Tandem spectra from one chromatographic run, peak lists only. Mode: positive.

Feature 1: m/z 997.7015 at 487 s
997.6991 <1000>, 995.6551 <24>, 993.6832 <22>, 994.7706 <22>, 995.7412 <19>, 993.7543 <18>, 994.6798 <16>, 994.1075 <16>, 133.0856 <10>, 339.3273 <10>

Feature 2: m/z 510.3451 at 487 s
510.3451 <1000>, 499.3586 <34>, 89.0597 <31>, 373.2134 <27>, 133.0844 <26>, 468.3509 <21>, 254.1419 <17>, 232.1273 <15>, 507.8725 <15>, 467.3472 <15>

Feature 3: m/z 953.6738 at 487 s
953.6755 <1000>, 951.5970 <18>, 950.6603 <15>, 951.6537 <15>, 949.7202 <14>, 309.2779 <8>, 950.7229 <8>, 949.6244 <8>, 950.0887 <6>, 133.0836 <6>

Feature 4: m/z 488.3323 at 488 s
488.3319 <1000>, 89.0568 <34>, 477.3373 <24>, 133.0869 <20>, 351.1990 <20>, 232.1280 <18>, 233.1170 <17>, 485.3432 <15>, 155.0988 <14>, 485.3864 <14>

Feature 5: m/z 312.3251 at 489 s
312.3247 <1000>, 181.1328 <107>, 271.0995 <93>, 99.0833 <85>, 173.0815 <70>, 99.0313 <62>, 203.0690 <55>, 293.2031 <55>, 257.1493 <52>, 243.2528 <50>

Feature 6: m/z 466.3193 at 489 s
466.3201 <1000>, 203.1816 <74>, 177.1118 <63>, 155.0986 <54>, 329.6915 <44>, 111.1118 <42>, 181.1309 <39>, 115.0676 <34>, 307.1733 <34>, 116.9903 <33>

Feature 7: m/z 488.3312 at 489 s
488.3304 <1000>, 233.1140 <259>, 351.1977 <75>, 485.3900 <60>, 351.4155 <42>, 351.7090 <42>, 298.1635 <36>, 355.1848 <36>, 199.1130 <34>, 133.0829 <33>

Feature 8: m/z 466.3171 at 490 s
466.3155 <1000>, 153.1278 <122>, 463.4106 <97>, 431.3975 <91>, 205.1578 <80>, 329.9301 <80>, 464.3226 <80>, 276.2716 <77>, 137.1353 <74>, 375.3205 <74>

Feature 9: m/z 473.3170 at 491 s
361.1930 <1000>, 473.3190 <921>, 249.0673 <514>, 417.2566 <438>, 305.1237 <270>, 362.2002 <249>, 306.1296 <76>, 418.2552 <65>, 147.1229 <49>, 307.1487 <46>

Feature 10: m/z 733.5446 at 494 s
733.5444 <1000>, 731.4705 <60>, 731.9752 <27>, 730.4691 <20>, 730.9691 <15>, 133.0833 <8>, 730.6066 <8>, 171.1458 <7>, 117.0899 <7>, 137.1050 <7>

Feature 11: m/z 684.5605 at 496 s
684.5687 <1000>, 681.4897 <634>, 681.5277 <430>, 682.4876 <340>, 682.4281 <331>, 311.2964 <241>, 682.9495 <198>, 133.0874 <160>, 227.1939 <154>, 667.5364 <154>

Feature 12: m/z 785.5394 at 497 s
785.5396 <1000>, 783.5271 <110>, 783.4905 <88>, 309.2768 <51>, 784.0060 <34>, 783.0008 <33>, 782.4748 <33>, 87.0429 <26>, 783.8802 <26>, 781.5295 <25>

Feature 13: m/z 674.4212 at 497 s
674.4217 <1000>, 339.3262 <221>, 672.4570 <221>, 672.4323 <204>, 671.4763 <170>, 671.9501 <124>, 671.4196 <107>, 215.1293 <95>, 125.0938 <76>, 227.2022 <74>

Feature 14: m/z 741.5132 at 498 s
741.5116 <1000>, 309.2745 <64>, 739.5167 <60>, 739.4815 <54>, 311.2964 <34>, 323.2615 <24>, 738.4546 <21>, 739.9693 <20>, 215.1269 <18>, 737.9637 <18>

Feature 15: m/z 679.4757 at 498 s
679.4761 <1000>, 676.9424 <871>, 676.4369 <838>, 677.4719 <682>, 675.9337 <211>, 677.9524 <184>, 309.2711 <164>, 227.2026 <158>, 471.2983 <140>, 677.3489 <97>

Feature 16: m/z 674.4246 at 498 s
672.4193 <1000>, 671.4507 <935>, 671.5198 <747>, 672.4818 <710>, 311.2947 <626>, 227.2101 <589>, 323.1621 <533>, 417.2218 <514>, 137.0984 <495>, 669.7509 <355>

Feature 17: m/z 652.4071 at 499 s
652.4092 <1000>, 227.2026 <97>, 650.4299 <97>, 649.9171 <94>, 649.4619 <79>, 184.0714 <77>, 649.4251 <61>, 177.1209 <52>, 650.4840 <46>, 309.2776 <41>

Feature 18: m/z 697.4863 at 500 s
697.4857 <1000>, 695.4780 <45>, 309.2751 <41>, 694.4357 <40>, 695.9373 <17>, 693.4597 <17>, 89.0587 <16>, 312.2884 <16>, 402.1900 <16>, 283.1639 <15>

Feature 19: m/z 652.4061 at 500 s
652.4089 <1000>, 227.2003 <456>, 228.2003 <254>, 649.4542 <225>, 309.2802 <207>, 650.4465 <175>, 133.0881 <157>, 631.5156 <148>, 649.5143 <130>, 638.4606 <115>

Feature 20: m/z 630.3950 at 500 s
630.3946 <1000>, 227.2003 <201>, 628.4203 <123>, 627.9182 <63>, 627.4578 <60>, 89.0581 <44>, 157.0979 <38>, 191.1803 <38>, 228.2071 <34>, 391.2403 <31>

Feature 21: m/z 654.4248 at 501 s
654.4252 <1000>, 652.4406 <201>, 652.9135 <174>, 652.4052 <167>, 227.2038 <130>, 651.9379 <60>, 399.2387 <58>, 651.4682 <51>, 651.4396 <42>, 311.2937 <36>

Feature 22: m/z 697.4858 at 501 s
697.4885 <1000>, 695.4771 <193>, 694.9501 <181>, 695.4390 <129>, 694.4350 <122>, 694.4919 <108>, 215.1441 <70>, 121.0987 <69>, 695.5366 <65>, 337.2358 <58>

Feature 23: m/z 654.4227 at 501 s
654.4268 <1000>, 227.1986 <121>, 651.4283 <116>, 651.9418 <105>, 652.4323 <94>, 339.3287 <56>, 227.1210 <53>, 228.2078 <38>, 453.2284 <35>, 171.0989 <32>

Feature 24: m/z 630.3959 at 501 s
630.3965 <1000>, 227.1997 <432>, 627.4791 <91>, 228.1989 <81>, 627.4312 <70>, 215.1264 <68>, 598.9178 <60>, 334.2507 <50>, 133.0978 <49>, 627.9290 <49>

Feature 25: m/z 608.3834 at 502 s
608.3841 <1000>, 227.1994 <219>, 329.2341 <86>, 605.8964 <55>, 606.4055 <50>, 279.0569 <39>, 228.1983 <34>, 133.1024 <33>, 467.3748 <33>, 171.1432 <27>

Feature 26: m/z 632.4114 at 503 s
632.4118 <1000>, 227.1984 <121>, 630.4276 <70>, 630.8928 <53>, 309.2780 <38>, 629.9325 <35>, 629.4422 <27>, 615.9442 <20>, 629.4976 <15>, 630.8064 <15>

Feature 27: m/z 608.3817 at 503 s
608.3809 <1000>, 227.2032 <349>, 329.2283 <126>, 605.4260 <78>, 284.2625 <73>, 605.9053 <73>, 177.1152 <70>, 279.0589 <68>, 311.2884 <66>, 228.1995 <60>

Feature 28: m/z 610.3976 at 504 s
610.3976 <1000>, 608.3845 <205>, 608.8807 <175>, 227.1995 <92>, 607.4517 <45>, 607.9141 <35>, 608.4706 <30>, 329.2317 <25>, 99.0816 <22>, 228.2010 <22>

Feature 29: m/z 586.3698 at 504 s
586.3687 <1000>, 227.2017 <270>, 558.0162 <102>, 584.4014 <60>, 315.2540 <50>, 583.8950 <49>, 228.1958 <44>, 584.4520 <44>, 121.1019 <43>, 583.4552 <43>

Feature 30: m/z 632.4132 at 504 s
632.4130 <1000>, 227.2002 <262>, 630.4384 <174>, 629.4501 <108>, 630.8983 <81>, 630.3893 <73>, 412.3758 <56>, 629.9237 <53>, 375.2147 <49>, 227.1284 <45>

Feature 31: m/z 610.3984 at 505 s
610.3989 <1000>, 227.2005 <117>, 607.9180 <56>, 608.3854 <39>, 608.8925 <38>, 608.4124 <32>, 365.1694 <13>, 607.3918 <13>, 607.4471 <12>, 228.2059 <9>

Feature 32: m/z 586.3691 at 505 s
586.3702 <1000>, 227.2014 <313>, 584.3975 <82>, 583.8835 <73>, 133.0854 <46>, 583.3594 <41>, 123.0403 <38>, 309.2815 <38>, 183.1917 <36>, 411.3452 <36>

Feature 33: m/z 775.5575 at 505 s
775.5551 <1000>, 773.5456 <128>, 771.5272 <70>, 772.4721 <43>, 772.0109 <35>, 771.9812 <34>, 774.0004 <31>, 311.2943 <28>, 772.9730 <28>, 169.1185 <27>

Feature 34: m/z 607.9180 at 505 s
227.2027 <1000>, 607.9210 <355>, 605.4767 <216>, 329.2293 <143>, 423.3539 <116>, 321.1522 <113>, 433.2943 <113>, 420.2007 <110>, 605.4300 <110>, 167.1050 <106>

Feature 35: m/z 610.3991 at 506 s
610.3979 <1000>, 227.2002 <110>, 608.4222 <72>, 607.9271 <68>, 607.4084 <29>, 607.4579 <27>, 292.2043 <20>, 191.1816 <17>, 329.2275 <15>, 205.1952 <14>

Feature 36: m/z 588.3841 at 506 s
588.3856 <1000>, 586.3691 <114>, 227.1976 <100>, 586.8764 <52>, 585.9092 <32>, 586.0441 <31>, 117.0912 <19>, 89.0590 <18>, 427.3525 <18>, 558.0167 <17>

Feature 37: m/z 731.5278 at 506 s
731.5278 <1000>, 729.4957 <51>, 728.4943 <22>, 191.1066 <18>, 289.1807 <17>, 175.1338 <15>, 101.0592 <14>, 653.4270 <14>, 309.2792 <13>, 729.5780 <12>

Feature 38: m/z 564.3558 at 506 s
564.3566 <1000>, 227.1990 <326>, 561.4155 <96>, 264.2717 <82>, 285.2047 <62>, 228.2025 <59>, 562.3852 <56>, 378.3487 <52>, 562.4349 <52>, 562.3497 <49>

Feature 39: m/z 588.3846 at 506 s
588.3842 <1000>, 227.1997 <89>, 586.4106 <53>, 585.9066 <29>, 586.8702 <21>, 586.3582 <20>, 586.0422 <18>, 558.0176 <16>, 585.3901 <15>, 585.4227 <14>

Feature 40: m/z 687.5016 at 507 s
687.5015 <1000>, 685.4886 <115>, 371.0945 <29>, 355.0711 <26>, 685.9345 <17>, 684.4772 <16>, 225.0389 <16>, 429.0827 <16>, 299.0618 <14>, 311.3015 <14>

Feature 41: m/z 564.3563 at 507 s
564.3559 <1000>, 227.2016 <961>, 562.4146 <233>, 561.3909 <166>, 93.0705 <124>, 133.0853 <117>, 561.8543 <109>, 142.0863 <104>, 228.2011 <104>, 343.1975 <104>

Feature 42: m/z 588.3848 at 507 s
588.3840 <1000>, 586.3995 <47>, 227.1989 <42>, 586.0511 <38>, 585.9138 <36>, 115.1085 <17>, 228.2000 <12>, 229.2061 <12>, 560.2669 <12>, 586.4667 <11>

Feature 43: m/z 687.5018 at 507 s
687.5012 <1000>, 685.4825 <99>, 684.4614 <30>, 685.4029 <22>, 685.9493 <16>, 684.9257 <15>, 367.3662 <13>, 523.3881 <13>, 684.4048 <12>, 325.2674 <12>

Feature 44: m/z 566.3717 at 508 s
566.3706 <1000>, 227.1993 <105>, 564.3484 <84>, 564.8634 <50>, 228.2032 <32>, 81.0687 <22>, 295.1908 <21>, 563.4042 <20>, 275.1697 <19>, 563.8988 <19>

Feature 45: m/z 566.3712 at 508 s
566.3719 <1000>, 227.1992 <47>, 564.3538 <30>, 564.3992 <24>, 563.3734 <15>, 405.3512 <12>, 563.4154 <11>, 564.8589 <11>, 228.2006 <10>, 89.0614 <9>

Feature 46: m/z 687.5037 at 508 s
687.4998 <1000>, 685.4861 <113>, 684.4719 <43>, 323.2608 <38>, 684.4531 <38>, 684.9762 <37>, 309.2837 <34>, 497.3893 <29>, 227.1324 <29>, 685.9339 <27>

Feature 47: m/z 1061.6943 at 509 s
1061.6931 <1000>, 1059.7494 <98>, 1058.7440 <37>, 227.1975 <34>, 228.2070 <31>, 861.5220 <31>, 1057.7762 <30>, 717.2339 <28>, 940.2083 <26>, 1057.2721 <25>

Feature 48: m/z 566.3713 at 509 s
566.3716 <1000>, 227.1994 <59>, 564.3553 <25>, 564.3901 <24>, 411.3737 <20>, 423.3644 <18>, 563.8980 <16>, 564.8601 <13>, 134.0925 <8>, 305.1252 <8>

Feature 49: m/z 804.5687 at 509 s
117.0901 <1000>, 801.5809 <785>, 801.5193 <638>, 803.0367 <540>, 215.1466 <503>, 802.5740 <419>, 801.0309 <409>, 186.1193 <406>, 175.1292 <399>, 800.5522 <362>

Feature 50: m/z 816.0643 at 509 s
816.0630 <1000>, 814.5540 <205>, 813.5782 <188>, 812.5579 <114>, 311.2946 <109>, 813.0739 <96>, 812.9892 <84>, 812.0269 <75>, 309.2706 <57>, 321.2423 <52>

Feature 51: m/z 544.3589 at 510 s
544.3575 <1000>, 542.3463 <40>, 541.3337 <32>, 97.0642 <31>, 359.2890 <27>, 227.2023 <25>, 223.0989 <24>, 183.1692 <22>, 187.0353 <20>, 192.1487 <20>

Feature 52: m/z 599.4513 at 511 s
599.4503 <1000>, 597.4499 <59>, 560.4955 <39>, 411.3352 <34>, 596.3988 <34>, 408.3731 <29>, 285.2236 <27>, 367.3537 <26>, 351.2396 <24>, 177.1309 <24>

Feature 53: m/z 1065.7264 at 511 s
1065.7288 <1000>, 1061.6949 <59>, 1062.6926 <32>, 1063.6686 <32>, 227.2034 <27>, 1063.1731 <25>, 1061.7747 <24>, 865.5526 <18>, 1062.7504 <14>, 137.0958 <13>

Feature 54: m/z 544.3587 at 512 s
544.3546 <1000>, 228.2047 <135>, 455.3245 <102>, 212.1595 <99>, 260.1640 <90>, 541.4313 <90>, 542.4434 <81>, 227.1970 <78>, 319.0490 <78>, 127.1089 <75>

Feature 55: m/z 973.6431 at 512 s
973.6429 <1000>, 971.6516 <76>, 971.6968 <58>, 969.6501 <27>, 970.5881 <26>, 227.2085 <22>, 155.1101 <22>, 969.5422 <20>, 970.6384 <20>, 891.0608 <19>

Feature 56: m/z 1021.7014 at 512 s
1021.7009 <1000>, 227.1995 <37>, 1017.6752 <27>, 1017.7457 <27>, 1018.6731 <16>, 228.2031 <13>, 1019.7234 <13>, 1018.7513 <11>, 821.5219 <10>, 1019.6768 <10>

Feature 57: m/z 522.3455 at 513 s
522.3439 <1000>, 321.1431 <102>, 227.1956 <85>, 109.1028 <70>, 519.1608 <66>, 135.1194 <62>, 345.2415 <58>, 211.0889 <56>, 520.4037 <56>, 223.1199 <55>

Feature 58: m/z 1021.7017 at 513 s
1021.7006 <1000>, 227.2020 <53>, 1017.7402 <36>, 1017.6712 <31>, 1019.6962 <24>, 228.2017 <23>, 1019.7490 <21>, 1018.6199 <16>, 1018.6889 <11>, 1017.5843 <11>

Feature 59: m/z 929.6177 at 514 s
929.6143 <1000>, 927.6387 <83>, 927.6837 <60>, 926.6321 <38>, 925.6316 <30>, 926.5672 <29>, 729.4470 <29>, 927.5932 <29>, 228.2039 <24>, 925.7571 <24>

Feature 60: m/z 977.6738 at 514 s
977.6740 <1000>, 973.6359 <29>, 973.7125 <23>, 227.2000 <22>, 777.4956 <17>, 974.6526 <17>, 975.6486 <14>, 228.2003 <12>, 778.4871 <7>, 976.1345 <7>

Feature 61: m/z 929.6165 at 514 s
929.6168 <1000>, 927.6984 <79>, 927.6194 <64>, 926.6134 <58>, 925.6566 <56>, 847.5438 <40>, 927.2767 <39>, 309.2804 <38>, 925.5898 <32>, 227.1994 <30>

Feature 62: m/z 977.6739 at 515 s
977.6747 <1000>, 973.7263 <37>, 227.1976 <36>, 975.6647 <20>, 777.4998 <18>, 228.2015 <16>, 974.6517 <8>, 974.7157 <8>, 975.5981 <7>, 117.0873 <6>

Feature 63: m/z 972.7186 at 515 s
227.1997 <1000>, 972.7195 <634>, 969.6019 <179>, 228.2061 <173>, 969.6671 <152>, 969.1180 <126>, 970.6025 <126>, 970.6934 <126>, 918.9975 <116>, 812.7803 <114>

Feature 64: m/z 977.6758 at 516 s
977.6750 <1000>, 227.2006 <52>, 975.6622 <45>, 973.7028 <42>, 228.2007 <40>, 973.6171 <37>, 974.1187 <23>, 974.6423 <21>, 974.7012 <17>, 976.1116 <17>

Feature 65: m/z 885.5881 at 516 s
885.5915 <1000>, 883.6418 <105>, 882.0764 <64>, 881.6032 <62>, 808.5153 <61>, 882.5726 <57>, 177.1150 <45>, 803.0163 <42>, 283.2624 <39>, 310.2747 <35>

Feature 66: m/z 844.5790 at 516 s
844.5840 <1000>, 841.5800 <226>, 309.2797 <186>, 842.5665 <152>, 842.6046 <114>, 840.5729 <111>, 311.3055 <97>, 840.6074 <97>, 842.5113 <97>, 842.0975 <86>

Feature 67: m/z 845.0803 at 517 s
845.0839 <1000>, 843.5701 <618>, 841.5592 <298>, 842.5685 <214>, 843.0391 <125>, 842.0459 <115>, 309.2775 <106>, 561.4435 <87>, 759.0032 <78>, 842.0974 <73>

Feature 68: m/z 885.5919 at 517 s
885.5963 <1000>, 883.5632 <280>, 882.6180 <208>, 883.6313 <183>, 881.6079 <175>, 227.1986 <169>, 883.0603 <148>, 631.9039 <128>, 802.5294 <113>, 309.2782 <111>

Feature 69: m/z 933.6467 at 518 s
933.6500 <1000>, 929.6979 <35>, 227.2000 <23>, 228.2034 <18>, 930.6934 <17>, 929.6292 <14>, 930.6035 <12>, 733.4792 <9>, 931.0781 <9>, 931.7391 <8>

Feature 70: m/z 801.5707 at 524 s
801.5706 <1000>, 799.5203 <43>, 798.5352 <26>, 799.5659 <23>, 797.5140 <23>, 800.0402 <20>, 601.3907 <19>, 797.6102 <17>, 798.6249 <16>, 309.2733 <15>

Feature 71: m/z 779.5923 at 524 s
227.2004 <1000>, 777.5793 <141>, 776.5590 <135>, 776.4852 <130>, 777.4889 <117>, 307.2599 <110>, 640.4446 <100>, 777.9926 <94>, 775.5703 <88>, 727.5034 <87>

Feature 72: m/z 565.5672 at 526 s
565.5674 <1000>, 282.2784 <793>, 310.3127 <707>, 311.3065 <209>, 327.3342 <151>, 283.2863 <131>, 117.0965 <95>, 411.3670 <86>, 563.3738 <84>, 371.2374 <80>

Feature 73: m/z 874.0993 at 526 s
874.1056 <1000>, 870.0727 <650>, 871.5727 <378>, 871.6274 <362>, 870.5728 <334>, 872.5980 <247>, 309.2844 <169>, 721.5027 <162>, 869.9871 <156>, 311.2879 <147>

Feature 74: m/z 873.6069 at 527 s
873.6068 <1000>, 870.5761 <416>, 870.0720 <327>, 871.6034 <204>, 869.5689 <201>, 870.6284 <148>, 871.6426 <121>, 790.5122 <102>, 871.0894 <97>, 246.9601 <92>

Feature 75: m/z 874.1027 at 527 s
874.1007 <1000>, 871.6135 <418>, 870.0703 <355>, 872.5953 <284>, 870.6021 <190>, 309.2777 <159>, 869.5586 <129>, 789.0118 <114>, 872.1638 <114>, 786.5383 <101>

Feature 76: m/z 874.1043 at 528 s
874.1017 <1000>, 871.6166 <356>, 872.6001 <314>, 870.5651 <238>, 870.0708 <174>, 790.5173 <135>, 871.0773 <133>, 871.5387 <118>, 869.5733 <116>, 789.5115 <91>

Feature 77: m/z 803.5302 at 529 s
801.5600 <1000>, 803.5327 <871>, 309.2801 <334>, 133.0844 <186>, 117.0879 <153>, 800.6046 <131>, 465.2083 <126>, 307.2681 <110>, 344.3236 <110>, 383.2148 <110>

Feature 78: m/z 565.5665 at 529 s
565.5672 <1000>, 310.3103 <689>, 282.2799 <606>, 299.3052 <196>, 311.3104 <167>, 281.2970 <147>, 327.3398 <141>, 283.2835 <131>, 309.3277 <90>, 328.3448 <58>

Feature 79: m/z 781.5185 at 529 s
781.5135 <1000>, 779.4937 <398>, 283.2624 <256>, 780.0161 <247>, 778.5119 <236>, 309.2818 <227>, 779.5709 <216>, 307.2640 <142>, 778.5726 <139>, 227.1934 <131>

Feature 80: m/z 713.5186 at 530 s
713.5158 <1000>, 711.5216 <140>, 283.2640 <83>, 710.4896 <64>, 587.5375 <61>, 309.2872 <45>, 710.5511 <45>, 710.9974 <45>, 87.0410 <43>, 307.2601 <43>

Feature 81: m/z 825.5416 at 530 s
825.5453 <1000>, 309.2810 <403>, 236.1517 <155>, 822.5527 <143>, 822.0306 <137>, 310.2845 <127>, 207.1308 <123>, 175.1308 <116>, 101.0563 <94>, 453.3162 <89>

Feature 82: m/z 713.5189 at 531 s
713.5194 <1000>, 711.5250 <108>, 711.4941 <95>, 309.2741 <68>, 233.1755 <66>, 710.4620 <66>, 283.2634 <60>, 241.8956 <55>, 307.2598 <50>, 709.5649 <47>

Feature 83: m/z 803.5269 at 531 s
803.5353 <1000>, 801.5521 <462>, 309.2795 <258>, 802.0222 <184>, 801.0193 <158>, 800.5092 <153>, 121.1012 <143>, 235.1249 <133>, 311.2905 <130>, 799.4943 <122>

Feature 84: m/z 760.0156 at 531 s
757.5475 <1000>, 757.9949 <551>, 308.2668 <365>, 309.2805 <274>, 758.4272 <251>, 756.4517 <220>, 233.1679 <205>, 756.5019 <198>, 100.0838 <190>, 757.4072 <179>

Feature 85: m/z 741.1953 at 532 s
737.9913 <1000>, 299.0605 <789>, 503.1089 <587>, 724.5745 <525>, 737.4935 <512>, 738.4900 <512>, 281.0499 <436>, 262.2518 <418>, 309.2765 <401>, 504.1082 <401>

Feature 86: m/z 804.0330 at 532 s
804.0310 <1000>, 309.2779 <338>, 801.5582 <260>, 310.2830 <157>, 800.5115 <156>, 307.2629 <142>, 801.0532 <117>, 171.1351 <105>, 802.0021 <97>, 800.5680 <90>

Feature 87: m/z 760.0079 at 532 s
760.0112 <1000>, 309.2809 <487>, 757.5252 <412>, 758.4972 <342>, 757.9946 <202>, 99.0797 <149>, 307.2652 <123>, 756.5054 <116>, 501.2716 <108>, 757.9435 <104>

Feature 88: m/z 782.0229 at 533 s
782.0225 <1000>, 309.2803 <376>, 780.0173 <216>, 779.5493 <167>, 310.2788 <138>, 779.6120 <127>, 779.4925 <122>, 307.2648 <120>, 780.5125 <102>, 83.0855 <98>

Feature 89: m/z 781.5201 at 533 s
781.5161 <1000>, 307.2610 <149>, 309.2820 <137>, 777.5002 <134>, 779.5578 <123>, 779.5078 <122>, 780.0111 <118>, 777.5797 <103>, 779.0233 <86>, 277.2206 <77>

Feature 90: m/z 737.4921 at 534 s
737.4916 <1000>, 309.2779 <245>, 735.4918 <190>, 311.2925 <182>, 307.2693 <149>, 735.9836 <147>, 283.2720 <104>, 735.5851 <77>, 265.2530 <72>, 99.0784 <70>

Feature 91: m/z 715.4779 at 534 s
715.4767 <1000>, 713.4587 <354>, 713.5170 <340>, 713.9611 <316>, 307.2585 <163>, 712.4644 <148>, 309.2786 <132>, 109.1035 <91>, 108.0875 <89>, 137.1104 <84>

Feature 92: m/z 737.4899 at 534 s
737.4929 <1000>, 309.2768 <221>, 307.2613 <201>, 735.4667 <135>, 735.4952 <131>, 735.9438 <79>, 177.1143 <70>, 734.5238 <69>, 311.2863 <53>, 734.9752 <51>

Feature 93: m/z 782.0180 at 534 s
782.0198 <1000>, 780.5089 <618>, 779.5535 <194>, 309.2812 <184>, 778.5377 <128>, 310.2943 <100>, 233.1789 <88>, 323.2599 <86>, 169.0946 <84>, 117.0920 <82>

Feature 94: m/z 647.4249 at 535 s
647.4198 <1000>, 645.4710 <161>, 535.2997 <130>, 644.9349 <121>, 199.1319 <81>, 644.4493 <79>, 644.5010 <77>, 423.1719 <73>, 81.0700 <68>, 194.9931 <68>

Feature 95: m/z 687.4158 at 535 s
687.4229 <1000>, 685.5078 <282>, 309.2757 <170>, 685.4654 <134>, 307.2625 <130>, 273.1898 <119>, 403.2357 <104>, 432.7233 <85>, 117.0916 <79>, 375.3301 <79>

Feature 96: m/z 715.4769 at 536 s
715.4767 <1000>, 309.2793 <213>, 307.2684 <198>, 713.9662 <195>, 712.5388 <89>, 713.5038 <89>, 439.3342 <87>, 713.5466 <87>, 283.2607 <85>, 712.4669 <80>

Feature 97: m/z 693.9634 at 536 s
693.9690 <1000>, 691.4923 <762>, 691.4530 <534>, 692.4547 <470>, 690.9633 <301>, 283.2600 <256>, 309.2796 <256>, 367.3566 <251>, 691.9529 <183>, 367.1028 <178>

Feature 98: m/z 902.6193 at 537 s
902.6194 <1000>, 898.6252 <188>, 900.5856 <180>, 898.0928 <153>, 899.0922 <141>, 309.2998 <133>, 197.1447 <114>, 400.2628 <104>, 184.0794 <101>, 249.1823 <99>

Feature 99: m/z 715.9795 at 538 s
715.9775 <1000>, 714.4692 <483>, 309.2775 <163>, 307.2604 <144>, 713.5033 <141>, 713.9684 <138>, 233.1747 <72>, 310.2705 <72>, 331.2325 <72>, 177.1140 <66>

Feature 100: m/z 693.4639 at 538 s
693.4661 <1000>, 309.2781 <295>, 691.4402 <247>, 691.5089 <237>, 367.3496 <186>, 690.4688 <156>, 117.0887 <146>, 245.2307 <146>, 691.9551 <146>, 310.2818 <126>

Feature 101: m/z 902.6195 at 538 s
902.6194 <1000>, 900.6484 <181>, 899.6340 <169>, 899.6902 <134>, 900.6111 <124>, 899.5711 <113>, 901.0938 <111>, 309.2833 <87>, 426.2998 <85>, 724.5630 <80>

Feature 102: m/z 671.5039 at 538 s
671.5101 <1000>, 309.2795 <102>, 245.2219 <87>, 303.0170 <66>, 307.2631 <62>, 668.4191 <59>, 127.0379 <55>, 669.3091 <55>, 613.6831 <53>, 668.9551 <53>

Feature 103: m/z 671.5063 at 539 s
671.5038 <1000>, 307.2640 <94>, 117.0913 <84>, 669.4899 <63>, 283.2670 <59>, 361.2061 <56>, 108.0825 <53>, 309.2763 <47>, 652.5845 <43>, 669.3565 <42>

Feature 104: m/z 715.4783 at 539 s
715.4768 <1000>, 713.4885 <128>, 309.2756 <108>, 89.0596 <73>, 233.1820 <73>, 117.0925 <69>, 310.2784 <69>, 99.0795 <65>, 323.2612 <65>, 307.2624 <56>

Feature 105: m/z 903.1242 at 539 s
903.1237 <1000>, 901.6165 <249>, 899.6655 <91>, 900.6264 <69>, 900.6691 <66>, 900.0795 <65>, 233.1812 <61>, 901.0720 <60>, 767.4697 <57>, 900.1393 <55>

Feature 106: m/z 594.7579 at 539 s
411.3636 <1000>, 117.0884 <259>, 137.1078 <150>, 175.1268 <122>, 370.2517 <114>, 581.5704 <114>, 412.3646 <106>, 390.2640 <104>, 574.5231 <98>, 195.8013 <91>

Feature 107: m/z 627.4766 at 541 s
624.0341 <1000>, 627.4803 <883>, 625.0206 <115>, 246.9249 <102>, 336.9501 <82>, 81.0300 <72>, 311.9487 <69>, 624.4702 <68>, 625.4728 <66>, 190.9050 <58>

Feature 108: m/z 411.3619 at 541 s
411.3633 <1000>, 138.1353 <62>, 211.0715 <60>, 393.3499 <52>, 227.1018 <47>, 107.0542 <40>, 409.1570 <39>, 237.1026 <38>, 351.1324 <38>, 409.3467 <36>

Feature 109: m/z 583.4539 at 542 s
583.4555 <1000>, 558.0125 <192>, 108.0838 <123>, 581.9103 <92>, 413.9842 <86>, 367.2645 <79>, 79.0651 <71>, 581.2664 <71>, 217.1020 <65>, 125.9913 <63>

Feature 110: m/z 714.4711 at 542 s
714.4717 <1000>, 323.2532 <194>, 711.5284 <174>, 166.1275 <158>, 712.5311 <153>, 165.0980 <130>, 175.1301 <126>, 253.8475 <112>, 93.0707 <92>, 712.4841 <82>

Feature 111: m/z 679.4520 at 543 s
679.4541 <1000>, 677.4528 <408>, 309.2778 <243>, 549.3165 <205>, 323.2585 <179>, 606.3719 <179>, 495.2797 <176>, 439.2909 <168>, 568.3287 <160>, 381.1272 <155>

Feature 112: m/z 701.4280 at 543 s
701.4288 <1000>, 699.4697 <127>, 699.5446 <88>, 137.1092 <85>, 307.2567 <70>, 351.2284 <68>, 377.2584 <68>, 554.8876 <68>, 698.5031 <67>, 436.3711 <64>

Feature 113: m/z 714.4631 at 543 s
273.1897 <1000>, 711.5393 <986>, 711.5841 <886>, 711.9931 <843>, 117.0893 <828>, 316.9655 <714>, 81.0819 <600>, 215.1388 <600>, 215.1613 <586>, 309.2818 <586>

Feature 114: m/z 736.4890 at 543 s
736.4882 <1000>, 679.4494 <224>, 309.2772 <143>, 734.4969 <138>, 567.3262 <102>, 701.0586 <90>, 327.0875 <84>, 121.1005 <83>, 411.3648 <83>, 623.3880 <79>

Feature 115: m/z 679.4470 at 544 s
679.4491 <1000>, 677.4677 <203>, 511.2567 <200>, 677.4340 <168>, 623.3820 <153>, 661.4404 <147>, 175.1292 <145>, 512.2603 <128>, 567.3245 <125>, 327.0831 <119>

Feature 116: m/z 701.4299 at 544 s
701.4341 <1000>, 698.9968 <147>, 699.4994 <143>, 698.4769 <136>, 117.0882 <127>, 309.2776 <125>, 195.1469 <102>, 80.0548 <99>, 126.0986 <86>, 108.0859 <82>

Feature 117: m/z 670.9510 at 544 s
250.1481 <1000>, 135.1113 <898>, 309.2721 <735>, 293.1360 <694>, 456.2684 <694>, 378.2435 <673>, 227.1527 <653>, 166.1338 <612>, 624.4824 <612>, 89.0600 <571>

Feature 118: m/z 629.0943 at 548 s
629.0925 <1000>, 267.1756 <294>, 190.9015 <264>, 250.1915 <259>, 389.2664 <209>, 610.4738 <174>, 627.4385 <164>, 626.4054 <159>, 308.2752 <154>, 626.0466 <149>
